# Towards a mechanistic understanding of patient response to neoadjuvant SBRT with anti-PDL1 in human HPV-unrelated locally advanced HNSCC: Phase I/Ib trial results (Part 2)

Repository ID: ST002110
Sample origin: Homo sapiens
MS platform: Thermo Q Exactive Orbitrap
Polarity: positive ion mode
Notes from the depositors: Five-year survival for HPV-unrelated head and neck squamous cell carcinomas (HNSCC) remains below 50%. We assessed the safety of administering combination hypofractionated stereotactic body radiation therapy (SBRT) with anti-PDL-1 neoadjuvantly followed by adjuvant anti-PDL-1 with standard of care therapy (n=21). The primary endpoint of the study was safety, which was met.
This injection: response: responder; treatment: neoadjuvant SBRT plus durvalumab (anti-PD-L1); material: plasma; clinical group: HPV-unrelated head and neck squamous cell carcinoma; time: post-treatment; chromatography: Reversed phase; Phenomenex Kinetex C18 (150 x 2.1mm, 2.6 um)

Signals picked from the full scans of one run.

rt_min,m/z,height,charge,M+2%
0.86,224.128,3.5e4,-,-
0.86,455.959,3.4e4,-,-
0.86,219.047,2.6e5,-,-
0.86,123.055,2.1e5,-,-
0.86,350.015,1.7e5,-,-
0.86,116.107,1.6e5,-,-
0.86,354.011,1.2e5,-,-
0.86,423.007,1.1e5,-,-
0.86,388.955,1.1e5,-,-
0.86,291.982,9.9e4,-,-
0.86,535.949,9.2e4,-,-
0.86,415.964,8.5e4,-,-
0.86,335.977,7.4e4,-,-
0.86,326.003,6.9e4,-,-
0.86,199.042,6.7e4,-,-
0.86,69.045,6.5e4,-,-
0.86,464.956,6.2e4,-,-
0.86,254.123,6.0e4,-,-
0.86,702.888,5.8e4,-,-
0.86,335.986,5.4e4,-,-
0.86,529.041,4.6e4,-,-
0.86,338.985,4.5e4,-,-
0.86,221.493,4.5e4,-,-
0.87,402.087,4.1e5,-,-
0.87,763.828,3.4e5,-,-
0.87,393.982,2.9e5,1,-
0.87,633.008,2.8e5,-,-
0.87,328.983,2.6e5,-,-
0.87,750.814,2.3e5,-,-
0.87,68.997,2.2e5,-,-
0.87,510.861,2.1e5,-,-
0.87,469.999,2.0e5,-,-
0.87,211.058,1.9e5,-,-
0.87,305.967,1.8e5,-,-
0.87,435.977,1.8e5,1,-
0.87,451.988,1.7e5,-,-
0.87,615.034,1.7e5,-,-
0.87,171.029,1.6e5,-,-
0.87,212.008,1.5e5,-,-
0.87,631.006,1.5e5,-,-
0.87,463.960,1.5e5,-,-
0.87,280.162,1.5e5,-,-
0.87,125.023,1.4e5,-,-
0.87,133.032,1.3e5,-,-
0.87,539.955,1.3e5,1,-
0.87,538.956,1.3e5,-,-
0.87,235.092,1.3e5,-,-
0.87,621.005,1.2e5,-,-
0.87,143.034,1.0e5,-,-
0.87,654.988,1.0e5,-,-
0.87,152.034,9.6e4,-,-
0.87,426.982,9.5e4,-,-
0.87,347.928,9.3e4,-,-
0.87,371.020,9.2e4,-,-
0.87,115.086,9.0e4,-,-
0.87,446.974,8.3e4,-,-
0.87,806.803,8.1e4,-,-
0.87,459.954,8.0e4,-,-
0.87,651.980,6.9e4,-,-
0.87,647.027,6.4e4,-,-
0.87,189.039,6.2e4,-,-
0.87,354.285,5.6e4,-,-
0.87,536.955,5.6e4,-,-
0.87,196.091,4.8e4,-,-
0.87,318.998,4.8e4,-,-
0.87,356.010,4.7e4,-,-
0.87,546.068,4.6e4,-,-
0.87,207.050,4.5e4,-,-
0.87,92.070,4.3e4,-,-
0.87,85.028,4.3e4,-,-
0.87,537.896,4.3e4,-,-
0.87,518.892,4.2e4,-,-
0.87,160.060,3.7e4,-,-
0.87,124.039,3.6e4,-,-
0.87,634.006,4.2e5,1,12
0.87,165.055,3.1e5,-,-
0.87,433.978,2.3e5,-,-
0.87,87.008,1.5e5,-,-
0.87,308.021,1.3e5,-,-
0.87,655.988,1.2e5,1,-
0.87,229.155,9.5e4,-,-
0.87,427.981,9.4e4,-,-
0.87,148.097,9.0e4,-,-
0.87,180.029,7.7e4,-,-
0.87,192.069,6.9e4,-,-
0.87,629.999,6.6e4,-,-
0.87,599.058,6.5e4,-,-
0.88,795.850,4.5e5,1,-
0.88,123.044,1.6e5,-,-
0.88,96.044,9.6e4,-,-
0.88,446.004,8.0e4,-,-
0.88,823.830,6.6e4,-,-
0.88,132.065,5.6e4,-,-
0.88,295.957,3.1e4,-,-
0.88,473.948,1.4e5,-,-
0.88,349.017,1.1e5,-,-
0.88,538.036,1.0e5,-,-
0.88,205.086,9.9e4,-,-
0.88,450.959,8.9e4,-,-
0.88,329.006,7.5e4,-,-
